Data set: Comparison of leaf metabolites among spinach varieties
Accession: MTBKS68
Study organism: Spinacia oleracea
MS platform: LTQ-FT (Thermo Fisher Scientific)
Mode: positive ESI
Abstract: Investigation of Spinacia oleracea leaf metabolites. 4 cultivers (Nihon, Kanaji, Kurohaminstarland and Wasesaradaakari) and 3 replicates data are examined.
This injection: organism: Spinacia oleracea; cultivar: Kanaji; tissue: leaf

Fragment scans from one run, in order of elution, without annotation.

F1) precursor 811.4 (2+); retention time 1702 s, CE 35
**strong (>40%)** 737.0	680.4
**medium (10-40%)** 1165.5	788.3	736.4	722.8
**weak (<10%)** 1066.4	793.6	789.1	666.2

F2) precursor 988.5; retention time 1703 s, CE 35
**strong (>40%)** 969.9	969.1	940.0	891.3	888.0	797.5	379.2
**medium (10-40%)** 946.0	626.4	528.6

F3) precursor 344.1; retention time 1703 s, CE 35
**strong (>40%)** 177.1
**weak (<10%)** 330.1	145.2

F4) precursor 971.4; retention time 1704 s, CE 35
**strong (>40%)** 950.3	930.6	909.4	901.5	768.1	675.4
**medium (10-40%)** 959.4	924.8	852.5	795.4

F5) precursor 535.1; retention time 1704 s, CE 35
**strong (>40%)** 359.1

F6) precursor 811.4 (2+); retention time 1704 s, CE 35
**strong (>40%)** 736.8	680.2
**medium (10-40%)** 1165.5	1164.6	788.5	737.5	722.8	680.9	666.5
**weak (<10%)** 793.9

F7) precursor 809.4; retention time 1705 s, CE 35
**strong (>40%)** 781.5	780.3	632.3
**medium (10-40%)** 793.6	792.3	791.6	790.9	680.7	633.3	583.3

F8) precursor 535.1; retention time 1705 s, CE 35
**strong (>40%)** 359.1

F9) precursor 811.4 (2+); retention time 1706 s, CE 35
**strong (>40%)** 736.9	680.5
**medium (10-40%)** 1165.5	1164.5	788.5	722.8	666.2
**weak (<10%)** 1222.5	1066.4	679.8

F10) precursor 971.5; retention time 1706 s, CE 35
**strong (>40%)** 930.8
**medium (10-40%)** 930.1	927.3	850.7	850.0	849.3	780.9	775.1	666.4
**weak (<10%)** 904.9

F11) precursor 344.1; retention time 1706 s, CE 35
**strong (>40%)** 177.1
**weak (<10%)** 330.1	145.2

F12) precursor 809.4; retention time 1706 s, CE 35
**strong (>40%)** 791.3	781.3	780.4	632.5
**medium (10-40%)** 792.6	790.6	698.5	681.4	680.6	679.0

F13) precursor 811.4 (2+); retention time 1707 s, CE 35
**strong (>40%)** 736.8	680.2
**medium (10-40%)** 1165.5	788.5	737.5	722.7	680.9	666.2
**weak (<10%)** 1222.6	1164.6

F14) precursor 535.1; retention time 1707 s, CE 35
**strong (>40%)** 359.1

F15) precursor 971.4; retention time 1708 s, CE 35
**strong (>40%)** 953.4	933.0	930.2	924.3	757.4
**medium (10-40%)** 910.4	812.0	792.1	643.5	305.2

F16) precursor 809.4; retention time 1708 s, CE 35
**strong (>40%)** 791.4	790.5	781.4	780.3	680.3
**medium (10-40%)** 697.3	679.4	664.6	632.4	549.1

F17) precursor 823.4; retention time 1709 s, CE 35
**strong (>40%)** 805.0	794.3	791.4	763.2	664.1
**medium (10-40%)** 601.2	584.1	583.2	395.1	369.3

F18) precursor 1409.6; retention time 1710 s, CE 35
**strong (>40%)** 1381.5

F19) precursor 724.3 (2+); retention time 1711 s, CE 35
**strong (>40%)** 1315.2	849.2	658.3	570.1
**medium (10-40%)** 1259.3	592.2	548.3	504.2	473.1	407.2

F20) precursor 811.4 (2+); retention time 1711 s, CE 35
**strong (>40%)** 736.9	680.3
**medium (10-40%)** 1165.6	793.6	788.4	722.8	666.2
**weak (<10%)** 1222.5	1164.7	1066.3

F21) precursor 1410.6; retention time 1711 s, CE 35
**strong (>40%)** 1101.4

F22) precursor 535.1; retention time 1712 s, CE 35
**strong (>40%)** 359.1
**weak (<10%)** 345.2

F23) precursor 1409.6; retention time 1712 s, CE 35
**strong (>40%)** 1389.4
**medium (10-40%)** 480.5

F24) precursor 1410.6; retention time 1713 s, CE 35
**strong (>40%)** 1393.0

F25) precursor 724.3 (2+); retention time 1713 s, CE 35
**strong (>40%)** 1315.3	849.3	658.2	570.1
**medium (10-40%)** 702.1	592.2	548.2	473.1	407.2	394.3

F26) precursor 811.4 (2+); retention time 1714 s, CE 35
**strong (>40%)** 736.8	680.2
**medium (10-40%)** 1165.5	793.5	788.5	737.5	723.0	681.0	666.4
**weak (<10%)** 728.0

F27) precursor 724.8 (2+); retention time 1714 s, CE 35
**strong (>40%)** 1315.2	849.2	658.7	658.1	570.3	548.3	473.1
**medium (10-40%)** 1316.2	702.1	592.4

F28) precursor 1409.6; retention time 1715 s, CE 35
**strong (>40%)** 929.5	843.8
**medium (10-40%)** 1391.6	1027.4	858.5

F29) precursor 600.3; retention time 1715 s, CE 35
**strong (>40%)** 453.2
**weak (<10%)** 368.3	350.2

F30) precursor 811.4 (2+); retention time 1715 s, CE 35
**strong (>40%)** 736.8	680.2
**medium (10-40%)** 1165.6	793.8	788.5	737.4	723.0	681.0	666.6
**weak (<10%)** 1222.5

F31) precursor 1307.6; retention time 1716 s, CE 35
**strong (>40%)** 1139.5	976.7	975.9
**medium (10-40%)** 1098.7	918.8

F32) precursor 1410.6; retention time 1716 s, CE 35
**strong (>40%)** 1303.5
**medium (10-40%)** 1067.2

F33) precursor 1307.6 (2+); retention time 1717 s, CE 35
**strong (>40%)** 1516.3	1247.8
**medium (10-40%)** 1970.3	1525.8	985.3
**weak (<10%)** 1976.5	1536.3	1141.1	869.0

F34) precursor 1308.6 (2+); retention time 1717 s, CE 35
**strong (>40%)** 1991.6	1638.9	1591.2	1556.5	1408.3	1085.5	942.3
**medium (10-40%)** 1562.8	1536.6	771.5

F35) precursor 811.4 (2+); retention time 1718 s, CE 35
**strong (>40%)** 736.9	680.7
**medium (10-40%)** 1165.5	788.4	723.0	680.0
**weak (<10%)** 1222.6	1164.4	1066.5	666.2

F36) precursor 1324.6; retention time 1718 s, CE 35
**strong (>40%)** 1307.7	790.7
**medium (10-40%)** 1307.0	1091.0	675.2
**weak (<10%)** 1144.6

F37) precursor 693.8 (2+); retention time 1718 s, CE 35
**strong (>40%)** 765.1	717.0	675.2	669.5
**medium (10-40%)** 661.1	657.5	597.3	565.3	528.1	513.7

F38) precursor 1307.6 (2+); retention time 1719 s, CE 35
**strong (>40%)** 1865.6	1626.8	1518.6	1023.6	735.1
**medium (10-40%)** 1519.5	1278.1	861.2	691.6
**weak (<10%)** 716.4

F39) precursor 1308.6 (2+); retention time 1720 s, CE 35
**strong (>40%)** 1525.9	1288.0
**medium (10-40%)** 1128.6
**weak (<10%)** 1798.9	1291.4	1269.3

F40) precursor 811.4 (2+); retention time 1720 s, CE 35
**strong (>40%)** 736.8	680.5
**medium (10-40%)** 1165.5	793.7	788.3	737.5	722.8	679.8
**weak (<10%)** 789.0	666.2

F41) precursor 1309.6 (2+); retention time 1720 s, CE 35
**strong (>40%)** 1645.5	1544.9	1490.0	1391.5	1267.4	1259.9
**medium (10-40%)** 1934.6	1681.9	1610.2	1515.3

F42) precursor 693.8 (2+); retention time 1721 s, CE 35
**strong (>40%)** 820.5	777.2	728.5	678.9	675.2	656.8	643.2	597.0	518.3	504.8

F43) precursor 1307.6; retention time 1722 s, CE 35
**strong (>40%)** 830.1

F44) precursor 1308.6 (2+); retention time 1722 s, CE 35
**strong (>40%)** 1396.2	1286.3
**weak (<10%)** 1397.2	965.7

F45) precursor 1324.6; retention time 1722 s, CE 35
**strong (>40%)** 1296.7	1191.0	973.4
**medium (10-40%)** 866.9

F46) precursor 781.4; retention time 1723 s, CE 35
**strong (>40%)** 764.6	650.3	488.4	453.3	424.3
**medium (10-40%)** 734.9	689.1	601.4	598.6	573.2

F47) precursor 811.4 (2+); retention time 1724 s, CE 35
**strong (>40%)** 736.7	680.2
**medium (10-40%)** 1165.5	788.5	737.5	722.9	680.9	666.5
**weak (<10%)** 1222.6	1164.5

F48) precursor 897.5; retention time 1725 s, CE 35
**strong (>40%)** 801.3
**medium (10-40%)** 791.5

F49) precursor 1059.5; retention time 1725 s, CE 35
**strong (>40%)** 1037.7	1026.0	1000.5	990.7
**medium (10-40%)** 1041.6	889.5	562.6

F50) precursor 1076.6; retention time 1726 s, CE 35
**strong (>40%)** 1048.7	652.3
**medium (10-40%)** 838.3	666.2	402.6

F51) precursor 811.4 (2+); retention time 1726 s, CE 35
**strong (>40%)** 736.7	680.2
**medium (10-40%)** 1165.5	793.6	788.3	737.4	722.7	681.0	666.6
**weak (<10%)** 1066.5

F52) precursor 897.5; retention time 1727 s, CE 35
**strong (>40%)** 867.4
**medium (10-40%)** 880.4	681.3	493.0

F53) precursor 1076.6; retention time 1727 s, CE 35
**strong (>40%)** 963.9	736.1

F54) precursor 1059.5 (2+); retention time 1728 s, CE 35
**strong (>40%)** 1222.2	1166.4	1143.6	882.4	831.0	828.5
**medium (10-40%)** 1417.2	1396.2	1032.2	1005.9

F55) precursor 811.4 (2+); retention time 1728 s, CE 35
**strong (>40%)** 736.8	680.2
**medium (10-40%)** 1165.5	788.4	737.5	722.9	680.9	666.2
**weak (<10%)** 1164.4	793.5

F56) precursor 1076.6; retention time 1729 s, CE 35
**strong (>40%)** 1041.8
**medium (10-40%)** 752.2	578.8

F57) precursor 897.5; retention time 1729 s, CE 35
**strong (>40%)** 880.2	841.1	704.6
**medium (10-40%)** 869.3	861.5	807.0	805.2	792.7	708.8	629.6

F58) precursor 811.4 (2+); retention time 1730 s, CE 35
**strong (>40%)** 736.9
**medium (10-40%)** 1165.5	788.5	680.5	666.1
**weak (<10%)** 1222.6	1066.4	793.7	722.8	679.8

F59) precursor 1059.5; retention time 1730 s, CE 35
**strong (>40%)** 1043.0	1037.3	988.3	939.2	704.0	528.3
**medium (10-40%)** 1042.4	1039.3	1032.2	942.2

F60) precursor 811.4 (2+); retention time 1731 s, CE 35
**strong (>40%)** 736.9	680.2
**medium (10-40%)** 1165.5	788.3	722.8	680.9	666.4
**weak (<10%)** 1222.6	1164.5	793.7

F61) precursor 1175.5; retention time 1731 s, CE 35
**strong (>40%)** 766.5	516.9
**medium (10-40%)** 644.2

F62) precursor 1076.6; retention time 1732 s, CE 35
**strong (>40%)** 971.4	896.3	860.5
**medium (10-40%)** 838.5	781.4	586.3	367.7

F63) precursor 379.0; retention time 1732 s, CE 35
**strong (>40%)** 311.0
**medium (10-40%)** 310.0

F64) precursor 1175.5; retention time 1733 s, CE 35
**strong (>40%)** 1121.8	1112.0
**medium (10-40%)** 1081.2	988.5	522.2
**weak (<10%)** 562.4

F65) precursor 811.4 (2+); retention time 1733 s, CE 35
**strong (>40%)** 736.9	680.5
**medium (10-40%)** 1165.5	793.6	788.3	666.2
**weak (<10%)** 1164.4	789.0	722.7	679.8

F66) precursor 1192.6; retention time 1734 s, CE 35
**strong (>40%)** 1163.6
**medium (10-40%)** 1176.6	510.9
**weak (<10%)** 1104.5

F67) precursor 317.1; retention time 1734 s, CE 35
**strong (>40%)** 302.0
**medium (10-40%)** 153.1
**weak (<10%)** 303.1	165.1

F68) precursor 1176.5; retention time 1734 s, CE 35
**strong (>40%)** 1047.4	1014.6
**medium (10-40%)** 1140.2	1082.6	1011.5	848.5	813.6

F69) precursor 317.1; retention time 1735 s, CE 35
**strong (>40%)** 302.1
**medium (10-40%)** 153.2
**weak (<10%)** 303.1	165.2

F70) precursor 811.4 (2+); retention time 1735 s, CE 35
**strong (>40%)** 736.8	680.2
**medium (10-40%)** 1165.6	788.4	737.5	723.0	681.0
**weak (<10%)** 1222.5	1066.5	666.6

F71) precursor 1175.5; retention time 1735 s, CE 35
**strong (>40%)** 1082.0	1044.5	1013.5	999.1	829.6
**medium (10-40%)** 1139.8	1026.2

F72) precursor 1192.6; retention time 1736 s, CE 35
**strong (>40%)** 1091.4	1024.2
**medium (10-40%)** 1174.6	1029.9	778.9

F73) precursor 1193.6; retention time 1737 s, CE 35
**strong (>40%)** 1150.6	1031.4
**medium (10-40%)** 1177.3	1002.5	979.0

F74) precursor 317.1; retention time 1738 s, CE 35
**strong (>40%)** 302.1
**medium (10-40%)** 153.1
**weak (<10%)** 303.1	275.1	165.1

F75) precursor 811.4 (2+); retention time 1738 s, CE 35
**strong (>40%)** 736.7	680.2
**medium (10-40%)** 1165.5	1164.5	788.4	737.4	723.0	681.0
**weak (<10%)** 794.0	666.6

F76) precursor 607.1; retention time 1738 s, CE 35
**strong (>40%)** 359.1
**weak (<10%)** 395.2

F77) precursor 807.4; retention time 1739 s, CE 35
**strong (>40%)** 791.0	789.3	763.1	609.3	587.7	355.9
**medium (10-40%)** 775.2	600.9	437.4	391.5

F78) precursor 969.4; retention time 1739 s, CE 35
**strong (>40%)** 837.8	659.2	631.5	616.5
**medium (10-40%)** 608.4

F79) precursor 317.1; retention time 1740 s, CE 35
**strong (>40%)** 302.1
**medium (10-40%)** 153.1
**weak (<10%)** 303.0	165.2

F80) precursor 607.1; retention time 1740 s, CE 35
**strong (>40%)** 359.1
**weak (<10%)** 395.3

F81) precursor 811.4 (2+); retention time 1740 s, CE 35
**strong (>40%)** 737.0	680.3
**medium (10-40%)** 1165.5	788.5	722.7	681.0	666.2
**weak (<10%)** 1222.5	1164.5	793.6

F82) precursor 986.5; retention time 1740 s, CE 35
**strong (>40%)** 471.3	407.3	381.2
**medium (10-40%)** 958.6	742.9	740.1	719.5	453.3	435.2	367.1

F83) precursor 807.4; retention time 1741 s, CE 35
**strong (>40%)** 791.2	788.8	775.7	748.5	627.3	583.2	504.9	481.0	477.4	283.3

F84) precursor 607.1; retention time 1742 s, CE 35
**strong (>40%)** 359.1
**weak (<10%)** 395.3

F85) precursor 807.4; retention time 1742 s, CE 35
**strong (>40%)** 793.7	788.9	775.1	761.3	753.1	732.9	642.2	561.9	437.1	422.5

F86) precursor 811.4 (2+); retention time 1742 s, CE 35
**strong (>40%)** 736.7	680.6
**medium (10-40%)** 1165.5	788.5	737.5	723.0	679.8	666.3
**weak (<10%)** 1164.5	793.1

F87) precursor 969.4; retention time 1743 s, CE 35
**strong (>40%)** 884.5	645.4
**weak (<10%)** 915.7	784.6	419.1

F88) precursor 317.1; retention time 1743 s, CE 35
**strong (>40%)** 302.0
**medium (10-40%)** 153.2
**weak (<10%)** 303.1	165.2

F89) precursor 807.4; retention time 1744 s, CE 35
**strong (>40%)** 789.5	774.8	763.2	748.0	645.4	626.9	477.3	437.3	435.7	393.6

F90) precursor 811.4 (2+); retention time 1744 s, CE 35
**strong (>40%)** 736.8	680.2
**medium (10-40%)** 1165.5	1164.7	1066.4	788.5	737.5	722.8	680.9	666.4

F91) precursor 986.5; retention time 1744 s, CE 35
**strong (>40%)** 946.8	923.3	806.9	771.3	713.4	669.4	453.2	435.4	381.7	379.6

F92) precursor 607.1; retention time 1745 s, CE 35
**strong (>40%)** 359.1
**medium (10-40%)** 395.3

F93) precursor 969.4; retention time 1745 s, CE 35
**strong (>40%)** 935.1	919.5	854.6	644.6
**medium (10-40%)** 939.2	821.8	809.3	789.6	550.5	471.3

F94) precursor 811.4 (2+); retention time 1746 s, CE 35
**strong (>40%)** 736.9
**medium (10-40%)** 1165.5	788.3	722.8	681.0	680.2	666.4
**weak (<10%)** 1164.5	1066.5	737.9

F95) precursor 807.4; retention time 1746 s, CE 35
**strong (>40%)** 789.4	788.5	775.1	760.9	713.0	699.3	680.7	659.2	471.0	437.4

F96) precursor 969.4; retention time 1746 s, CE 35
**strong (>40%)** 942.7	677.1	625.1
**medium (10-40%)** 823.8	822.2	674.6	645.2	533.4

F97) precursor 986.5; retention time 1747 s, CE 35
**strong (>40%)** 806.7	541.2	453.3	435.5	407.2
**medium (10-40%)** 951.1	795.2	713.8	641.2	583.6

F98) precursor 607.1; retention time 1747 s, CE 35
**strong (>40%)** 395.2	359.1
**weak (<10%)** 363.3

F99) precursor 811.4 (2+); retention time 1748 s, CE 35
**strong (>40%)** 736.9
**medium (10-40%)** 1165.5	788.2	722.9	680.5	679.9	666.2
**weak (<10%)** 1164.6	793.6	789.0

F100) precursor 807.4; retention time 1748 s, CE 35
**strong (>40%)** 789.3	775.3	749.3	662.7	631.4	591.5	567.1	477.2	366.2
**medium (10-40%)** 609.4
